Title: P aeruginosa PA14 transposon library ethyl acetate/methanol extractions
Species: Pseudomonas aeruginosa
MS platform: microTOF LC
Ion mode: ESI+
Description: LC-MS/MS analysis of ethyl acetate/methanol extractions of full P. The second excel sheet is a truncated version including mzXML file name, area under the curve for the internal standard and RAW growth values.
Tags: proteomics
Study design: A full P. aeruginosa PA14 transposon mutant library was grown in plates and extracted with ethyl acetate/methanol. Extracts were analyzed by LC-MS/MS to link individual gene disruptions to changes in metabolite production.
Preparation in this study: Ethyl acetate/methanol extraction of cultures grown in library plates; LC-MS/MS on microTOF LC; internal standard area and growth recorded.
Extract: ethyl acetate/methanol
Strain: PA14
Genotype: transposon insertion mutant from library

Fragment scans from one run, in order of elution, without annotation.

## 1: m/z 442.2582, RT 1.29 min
230.1145/100.0, 213.0888/31.3, 86.0922/17.2, 231.1155/15.0, 185.1660/13.6, 70.0643/11.0, 183.1528/11.0, 213.1634/9.3, 264.1025/9.3, 244.1326/7.9, 229.1558/7.4, 185.0876/7.2, 381.0758/7.1, 312.0865/6.4

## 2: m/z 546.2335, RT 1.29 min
332.1450/100.0, 235.0933/35.6, 185.0865/20.3, 215.1321/17.7, 170.0484/17.4, 372.9569/14.2, 187.1123/13.0, 157.0971/12.5, 275.0701/11.9, 284.1401/10.4, 322.1660/10.4, 444.0287/10.1, 158.0973/9.9, 236.0902/9.9

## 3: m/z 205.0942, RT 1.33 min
118.0634/100.0, 146.0582/92.6, 143.0695/75.1, 144.0798/27.3, 132.0798/19.5, 159.0896/17.9, 117.0591/17.1, 142.0643/16.6, 115.0545/15.1, 170.0598/11.6, 155.0582/11.3, 188.0777/11.2, 91.0502/11.0, 103.0531/8.9

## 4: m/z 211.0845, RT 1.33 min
211.0836/100.0, 168.0667/90.3, 196.0630/58.2, 183.0909/31.7, 169.0691/21.0, 179.0564/12.5, 184.0939/11.3, 181.0683/10.9, 197.0646/10.5, 142.9844/7.1, 182.0807/6.9, 70.0670/6.7, 185.0700/6.3, 195.0784/6.1

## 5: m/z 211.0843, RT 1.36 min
211.0847/100.0, 196.0611/65.9, 168.0666/60.0, 183.0948/25.2, 169.0770/22.6, 197.0677/14.1, 184.0897/10.5, 182.0819/7.5, 138.1330/7.0, 168.9828/5.3, 188.0038/5.3, 143.0607/5.2, 144.0764/5.0, 182.1593/4.5

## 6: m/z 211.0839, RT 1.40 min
168.0691/100.0, 211.0878/98.6, 183.0901/65.7, 197.0689/29.5, 169.0704/27.1, 196.0614/22.3, 143.0609/7.0, 180.0579/6.4, 193.0631/5.4, 155.0744/5.2, 198.0726/5.0, 182.0993/4.8, 179.0586/4.4, 184.1004/4.2

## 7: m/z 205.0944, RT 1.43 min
118.0643/100.0, 146.0597/84.7, 143.0721/80.8, 115.0532/47.3, 144.0786/34.8, 170.0593/33.8, 130.0641/31.2, 117.0583/30.2, 132.0813/30.2, 147.0602/23.1, 91.0527/20.0, 188.0722/18.8, 159.0888/16.9, 142.0621/13.6

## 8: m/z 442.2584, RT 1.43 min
230.1131/100.0, 213.0895/13.3, 185.1625/12.6, 231.1153/7.0, 227.1003/6.7, 133.0594/5.8, 244.1260/5.5, 186.1644/5.3, 70.0665/4.9, 233.0622/3.4, 215.0816/3.1

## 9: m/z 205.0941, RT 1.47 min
146.0602/100.0, 118.0627/82.5, 143.0708/65.9, 142.0620/41.6, 144.0794/40.6, 117.0572/36.5, 170.0556/36.0, 115.0527/23.1, 147.0643/20.9, 91.0514/19.7, 159.0887/13.9, 106.0710/13.1, 119.0617/10.2, 104.0457/9.2

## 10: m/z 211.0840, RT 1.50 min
168.0669/100.0, 211.0867/69.7, 196.0621/36.0, 183.0921/26.7, 197.0692/12.4, 184.0933/6.8, 166.0657/5.6, 169.0707/5.4, 154.0680/4.8, 182.0798/4.3, 80.0457/4.0, 167.0615/4.0, 179.0560/4.0, 198.0727/3.4

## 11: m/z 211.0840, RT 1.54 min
211.0842/100.0, 168.0673/97.2, 196.0610/40.8, 183.0912/31.6, 197.0715/15.1, 182.0819/12.6, 166.0572/10.4, 169.0671/8.8, 184.0909/8.8, 194.0827/4.4, 193.0777/3.9, 141.1005/3.6, 138.1204/3.1

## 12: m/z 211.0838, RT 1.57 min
168.0674/100.0, 211.0858/58.9, 196.0629/39.0, 183.0898/27.3, 197.0668/12.2, 169.0686/8.7, 182.0879/7.2, 181.0756/6.1, 179.0616/4.6

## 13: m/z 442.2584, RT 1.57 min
230.1128/100.0, 244.1266/26.5, 233.0679/19.9, 213.0870/15.9, 185.1648/9.1, 231.1200/7.4, 70.0618/7.0, 227.0984/6.9, 214.0919/6.4, 169.1334/5.9, 157.1610/3.8, 334.3958/3.8, 130.0445/3.5, 197.1292/3.4

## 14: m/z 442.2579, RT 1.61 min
230.1126/100.0, 233.0670/72.5, 213.0867/36.7, 244.1270/33.2, 185.1573/29.5, 86.0930/28.5, 173.1261/16.8, 231.1215/14.8, 70.0626/10.7, 147.0785/10.7, 320.1439/8.4, 234.0711/8.2, 130.0472/8.0, 115.0432/7.4

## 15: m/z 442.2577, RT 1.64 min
230.1151/100.0, 244.1265/88.0, 233.0682/77.3, 213.0855/55.5, 147.0773/35.5, 227.1044/25.4, 185.1734/22.9, 169.1352/20.2, 173.1267/18.8, 130.0479/15.8, 231.1181/15.0, 86.0942/9.3, 133.0564/8.5, 186.1643/8.5

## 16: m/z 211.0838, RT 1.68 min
211.0871/100.0, 168.0675/95.1, 196.0624/44.2, 183.0928/31.2, 169.0703/11.7, 197.0686/6.5, 182.0807/6.4, 184.0919/4.6, 179.0617/4.3, 181.0756/4.2, 141.0575/3.6, 167.0609/3.2, 193.0828/3.1

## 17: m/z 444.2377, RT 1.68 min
244.1293/100.0, 233.0687/86.3, 227.1065/30.1, 230.1126/29.9, 86.0952/23.4, 147.0753/20.6, 213.0900/17.1, 245.1366/15.7, 173.1274/14.8, 234.0734/13.9, 371.1001/11.6, 231.1109/10.7, 261.1171/9.0, 70.0617/7.9

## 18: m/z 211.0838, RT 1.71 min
168.0691/100.0, 183.0920/28.3, 196.0634/25.3, 184.0935/7.0, 197.0634/6.6, 169.0715/4.8, 140.0451/4.7, 181.0685/4.1, 142.0486/3.9, 141.0551/3.7, 182.0840/3.1

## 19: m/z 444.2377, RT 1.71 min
244.1283/100.0, 147.0733/17.1, 173.1304/14.9, 227.1047/9.4, 245.1309/8.2, 230.1141/7.7, 233.0709/6.0, 70.0617/4.5, 185.0875/4.3, 279.0379/3.5, 131.0568/3.2, 126.0916/3.1

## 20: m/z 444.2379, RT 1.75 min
244.1290/100.0, 147.0756/51.7, 173.1294/33.4, 230.1138/21.2, 227.1028/20.5, 70.0619/18.4, 86.0955/18.3, 245.1384/14.7, 231.1182/13.1, 213.0949/10.2, 130.0483/8.1, 197.1373/6.5, 111.0921/5.6, 148.0750/5.3

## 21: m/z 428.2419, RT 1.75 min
244.1281/100.0, 147.0762/42.1, 245.1342/18.5, 130.0499/11.1, 86.0923/10.4, 227.1050/8.9, 198.1176/7.9, 139.0488/6.7, 220.0460/6.1, 236.1198/6.1, 198.9529/5.5, 241.0821/5.5, 228.1131/4.8, 234.9263/4.7

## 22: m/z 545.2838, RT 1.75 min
230.1138/100.0, 215.1405/78.7, 316.1906/36.6, 195.0828/17.7, 296.1261/16.3, 213.0802/16.1, 331.1575/13.7, 153.1043/12.5, 119.0867/10.7, 216.1435/9.9, 178.0537/9.4, 285.1596/9.3, 287.1302/8.8, 264.1338/7.7

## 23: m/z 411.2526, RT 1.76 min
213.1226/100.0, 244.1323/57.7, 147.0741/27.7, 214.1304/16.6, 245.1172/12.2, 70.0619/9.6, 187.1051/9.6, 198.1298/8.7, 248.0899/8.7, 252.9932/8.7, 143.1220/8.5, 363.0651/8.5, 225.1146/8.2, 116.0749/7.9

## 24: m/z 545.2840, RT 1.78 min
215.1402/100.0, 230.1138/72.3, 119.0813/25.5, 195.0784/19.0, 331.1603/18.1, 316.1924/16.7, 202.1208/16.3, 213.0840/10.7, 298.1755/8.9, 216.1426/8.6, 287.1326/8.6, 252.0975/8.3, 199.1108/8.2, 181.0968/7.3

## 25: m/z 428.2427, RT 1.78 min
244.1297/100.0, 147.0748/36.0, 227.1040/25.1, 157.1338/17.6, 245.1347/15.8, 203.1010/10.2, 148.0766/9.2, 183.1483/7.9, 70.0619/7.7, 108.0430/5.9, 248.0999/5.3, 267.1257/5.2, 290.1131/4.9, 233.0701/4.8

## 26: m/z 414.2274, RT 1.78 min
244.1320/100.0, 147.0760/61.1, 213.1248/47.2, 130.0469/22.5, 227.0979/19.1, 143.1204/16.7, 70.0619/11.5, 245.1395/7.4, 148.0750/6.9, 247.0869/6.4, 171.1400/6.2, 286.1423/6.2, 214.1374/6.0, 229.1545/6.0

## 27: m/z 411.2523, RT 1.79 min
213.1254/100.0, 147.0759/39.8, 244.1338/33.6, 214.1273/23.9, 197.1230/17.0, 116.0712/16.4, 130.0446/8.6, 143.1210/8.6, 126.0560/8.2, 346.1537/8.0, 157.1292/7.7, 72.0768/7.5, 193.1607/7.5, 226.1089/7.5

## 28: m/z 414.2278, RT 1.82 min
244.1301/100.0, 147.0762/50.1, 213.1219/20.0, 130.0508/18.8, 227.1032/12.3, 245.1327/11.2, 70.0635/11.2, 143.1180/9.4, 148.0772/6.1, 229.1524/4.6, 86.0976/3.6, 215.1284/3.4, 228.1127/3.0

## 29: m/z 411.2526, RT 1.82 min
244.1304/100.0, 213.1235/68.7, 147.0761/30.3, 70.0618/16.7, 171.1482/8.6, 72.0768/8.5, 214.1308/8.1, 116.0710/7.3, 227.1023/6.6, 86.0906/6.4, 130.0513/6.1, 200.1052/5.9, 143.1204/5.3, 324.1138/4.1

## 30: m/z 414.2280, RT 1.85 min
244.1278/100.0, 213.1243/79.2, 147.0744/25.0, 130.0513/22.5, 214.1252/19.3, 86.0933/12.9, 70.0607/12.7, 245.1306/11.6, 116.0685/8.4, 143.1209/7.5, 168.0760/5.6, 227.1072/5.6, 183.1503/4.7, 229.1492/4.6

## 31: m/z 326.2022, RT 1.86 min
213.1236/100.0, 70.0627/37.2, 86.0911/17.7, 211.1458/14.1, 98.0491/12.6, 171.0641/12.3, 184.1470/12.3, 244.0802/11.7, 98.9728/11.4, 232.1307/11.1, 160.0251/10.5, 214.1147/10.5, 227.0760/10.2, 144.0512/9.3

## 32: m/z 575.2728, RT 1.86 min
428.2141/100.0, 217.1328/89.5, 331.1631/40.6, 245.1255/33.6, 226.1219/29.2, 120.0795/20.8, 218.1327/16.4, 244.1237/12.6, 198.1182/12.4, 234.1049/11.5, 314.1395/11.2, 246.1259/10.7, 305.1601/10.3, 429.2143/10.3

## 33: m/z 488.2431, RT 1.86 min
229.1548/100.0, 244.1312/80.2, 341.1843/49.0, 147.0757/36.4, 217.1321/32.4, 182.0465/23.0, 120.0772/18.7, 240.0933/13.9, 373.1775/13.0, 245.1242/11.6, 227.1028/10.9, 246.1330/10.4, 167.0844/9.5, 101.0252/9.0

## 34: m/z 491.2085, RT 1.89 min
229.1540/100.0, 182.0448/47.9, 217.1359/24.6, 171.0751/22.6, 244.1306/19.5, 263.0678/17.9, 341.1799/16.9, 230.1547/9.5, 154.0462/6.8, 243.1318/6.0, 183.1532/5.2, 427.2158/5.1, 88.0372/4.7, 151.0842/4.6

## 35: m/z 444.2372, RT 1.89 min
244.1291/100.0, 147.0759/35.4, 130.0520/14.5, 173.1248/12.7, 174.1254/12.4, 231.1071/12.0, 230.1134/10.2, 245.1254/9.1, 261.1178/8.4, 227.1029/7.6, 169.1273/7.4, 213.0901/7.0, 232.1018/7.0, 181.0669/6.5

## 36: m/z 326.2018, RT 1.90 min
213.1245/100.0, 183.1536/20.4, 229.1562/16.5, 86.0960/15.6, 116.0713/11.5, 146.0288/10.3, 230.1540/9.7, 142.1021/9.5, 163.0813/8.2, 70.0596/8.0, 214.1261/8.0, 74.0601/7.8, 167.0778/7.4, 211.1379/6.6

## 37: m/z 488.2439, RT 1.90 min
229.1534/100.0, 341.1785/95.5, 244.1299/68.1, 217.1319/60.4, 120.0814/41.8, 147.0726/27.1, 182.0432/27.1, 171.0772/24.3, 245.1293/23.7, 263.0664/23.7, 183.1521/22.9, 197.1232/19.2, 327.1131/18.9, 181.0957/18.6

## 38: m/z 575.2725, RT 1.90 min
217.1306/100.0, 428.2161/78.4, 331.1626/71.2, 429.2227/40.5, 314.1342/30.7, 245.1256/29.1, 226.1171/19.4, 120.0800/15.5, 227.1047/14.1, 332.1603/13.6, 323.1841/13.3, 218.1434/12.2, 230.0767/12.2, 244.1358/11.4

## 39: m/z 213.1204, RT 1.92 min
168.0694/100.0, 211.0860/68.8, 196.0636/43.7, 183.0873/40.0, 197.0716/40.0, 182.0823/10.9, 179.0587/10.5, 184.1091/8.1, 198.0817/7.0, 138.1304/6.3, 167.0529/6.3, 169.0774/5.9, 112.0751/4.6, 110.0732/4.4

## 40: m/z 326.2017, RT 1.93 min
213.1239/100.0, 116.0711/21.7, 214.1234/19.2, 183.1526/15.7, 86.0955/13.3, 190.0336/11.5, 229.1550/6.8, 235.0827/6.4, 181.0598/6.2, 182.1081/6.2, 303.1212/6.2, 117.0759/5.7, 180.1094/5.7, 212.0823/5.4

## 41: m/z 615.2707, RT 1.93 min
247.1116/100.0, 369.1730/16.5, 129.1006/15.2, 240.1308/14.9, 248.1147/13.4, 150.0605/8.6, 209.0867/8.4, 351.1613/8.3, 615.2794/8.3, 222.1239/7.8, 368.1596/6.1, 358.1473/6.0, 286.1414/5.4, 370.1726/5.1

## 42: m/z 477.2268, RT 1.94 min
229.1541/100.0, 151.0613/38.5, 168.0634/25.0, 150.0522/23.1, 249.0927/21.7, 70.0619/20.0, 214.0544/19.9, 237.1199/15.2, 217.1154/12.3, 157.0936/9.8, 413.2323/7.2, 186.0777/6.7, 243.7616/6.6, 341.1437/6.3

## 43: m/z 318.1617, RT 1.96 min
300.1698/100.0, 227.1163/58.3, 217.1333/34.5, 244.1625/32.6, 70.0615/26.3, 120.0811/21.9, 125.0708/18.9, 181.0965/18.8, 158.0579/17.4, 147.1131/17.1, 84.0800/15.4, 301.1772/15.1, 255.1144/14.5, 153.0999/14.0

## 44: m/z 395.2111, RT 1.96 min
266.1278/100.0, 110.0701/69.5, 249.1002/55.9, 155.0924/54.6, 217.1163/51.7, 314.1682/26.8, 181.0916/23.4, 70.0618/21.2, 233.1027/18.5, 209.0868/18.1, 176.0796/17.6, 229.1490/16.6, 232.0722/16.6, 199.1097/16.1

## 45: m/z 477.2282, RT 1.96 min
229.1519/100.0, 151.0607/29.1, 168.0690/25.8, 214.0505/22.8, 150.0582/22.3, 124.0388/18.6, 249.0864/16.6, 157.0991/15.5, 237.1270/15.5, 70.0671/11.6, 281.0754/11.6, 239.1459/11.4, 84.0873/10.9, 187.0646/10.5

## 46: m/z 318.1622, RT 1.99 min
300.1711/100.0, 227.1180/47.8, 244.1659/30.2, 153.1027/24.0, 125.0712/20.4, 130.0711/18.2, 255.1116/17.3, 181.0969/17.0, 120.0812/16.8, 70.0635/14.9, 199.1174/14.5, 160.0758/14.4, 301.1798/14.4, 217.1369/14.3

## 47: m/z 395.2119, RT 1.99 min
155.0916/100.0, 266.1261/92.0, 110.0704/76.3, 249.0977/48.2, 217.1178/46.0, 363.1765/17.6, 235.1200/14.3, 339.2039/13.1, 199.1102/10.5, 221.1020/10.2, 211.1395/8.9, 218.1172/8.8, 302.1592/8.1, 86.0923/8.0

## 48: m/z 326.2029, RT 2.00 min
213.1214/100.0, 86.0932/41.4, 185.1618/32.6, 116.0685/24.7, 70.0667/14.8, 72.0822/13.1, 214.1314/12.3, 190.0325/11.6, 229.1550/11.5, 183.1466/9.2, 267.8972/5.7, 226.1102/5.6, 210.1559/5.5, 184.1504/5.4

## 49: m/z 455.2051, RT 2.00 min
215.1377/100.0, 167.0827/13.0, 216.1362/12.2, 213.0860/11.1, 169.1322/9.8, 181.0944/9.0, 195.0748/8.2, 292.1299/7.6, 139.0788/4.7, 70.0619/4.6, 241.0813/4.5, 84.0415/4.3, 245.1077/4.3, 281.1135/4.1

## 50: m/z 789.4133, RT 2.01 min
314.1717/100.0, 266.1228/60.7, 476.2621/37.2, 249.0995/29.6, 477.2560/21.7, 215.1358/20.4, 524.3090/16.0, 155.0947/13.0, 339.2009/13.0, 217.1138/11.3, 363.1743/11.3, 315.1707/11.1, 110.0732/10.6, 267.1331/9.8

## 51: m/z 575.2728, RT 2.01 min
217.1313/100.0, 428.2140/76.6, 120.0795/68.9, 70.0616/36.7, 331.1653/28.7, 332.1624/28.7, 226.1174/22.9, 245.1295/22.1, 229.1534/21.8, 429.2121/19.4, 575.2798/17.0, 216.0974/16.0, 213.0908/15.4, 244.1444/14.6

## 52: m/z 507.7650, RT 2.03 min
217.1180/100.0, 314.1712/65.6, 345.1677/52.5, 474.2123/49.0, 266.1266/46.7, 363.1782/43.6, 110.0714/34.3, 208.1116/26.9, 473.2263/23.9, 346.1603/22.9, 237.1142/22.5, 218.1209/21.6, 70.0626/17.3, 476.2520/16.8

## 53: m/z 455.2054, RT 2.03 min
215.1379/100.0, 169.1344/17.5, 167.0808/16.0, 84.0465/10.9, 195.0776/10.6, 213.0862/9.8, 211.1393/9.7, 247.0495/9.5, 292.1309/9.2, 86.0924/8.8, 118.0851/6.8, 441.1462/6.0, 200.1325/5.7, 152.0696/5.5

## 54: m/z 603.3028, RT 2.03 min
244.1291/100.0, 147.0756/15.1, 197.1264/13.4, 169.1307/7.5, 136.0730/6.1, 245.1299/5.9, 407.1925/5.2, 360.1920/5.1, 504.2409/4.9, 261.1231/4.2, 233.1332/3.8, 227.1034/3.5, 342.1815/3.5

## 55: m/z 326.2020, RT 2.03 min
183.1499/100.0, 213.1227/74.2, 229.1540/35.5, 185.1630/29.9, 116.0698/24.1, 70.0635/22.7, 208.1103/17.5, 209.0995/15.7, 190.0337/14.6, 172.0410/13.8, 86.0943/12.8, 180.1095/11.8, 211.1367/8.5, 226.1200/8.5

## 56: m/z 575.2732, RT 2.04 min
230.1133/100.0, 428.2125/89.5, 217.1314/76.3, 245.1262/34.0, 331.1671/34.0, 234.1052/24.8, 226.1180/24.3, 215.1392/23.8, 216.1352/21.3, 231.1195/21.0, 246.1261/17.7, 314.1384/16.7, 70.0655/14.7, 244.1356/14.5

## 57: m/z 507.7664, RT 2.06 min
217.1182/100.0, 314.1717/49.1, 474.2100/26.4, 266.1246/26.1, 363.1767/26.1, 181.0970/18.3, 345.1656/18.3, 346.1516/17.9, 473.2237/17.9, 155.0936/17.9, 328.1780/17.9, 110.0700/17.6, 191.0802/16.6, 237.1130/14.8

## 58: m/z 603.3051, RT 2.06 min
244.1301/100.0, 197.1278/14.8, 147.0749/11.9, 169.1329/8.8, 245.1329/8.8, 261.1253/8.1, 603.3133/7.6, 407.1905/7.2, 233.1286/6.2, 360.1938/4.8, 136.0754/4.7, 227.1025/3.2, 504.2460/3.0

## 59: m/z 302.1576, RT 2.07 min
233.1272/100.0, 169.1311/68.9, 70.0631/46.6, 130.0510/42.2, 227.1005/40.5, 147.0760/38.5, 72.0783/37.9, 197.1274/36.2, 244.1271/35.1, 84.0420/32.8, 136.0732/25.0, 148.0799/21.0, 198.1251/19.3, 151.1232/18.1

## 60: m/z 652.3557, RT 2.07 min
314.1743/100.0, 217.1206/21.9, 339.1999/21.3, 322.1758/15.1, 315.1726/15.0, 276.1706/12.2, 208.1079/11.4, 634.3488/10.5, 226.1175/8.9, 321.1887/6.8, 635.3543/6.5, 183.1486/6.5, 211.1408/6.1, 180.1092/5.9
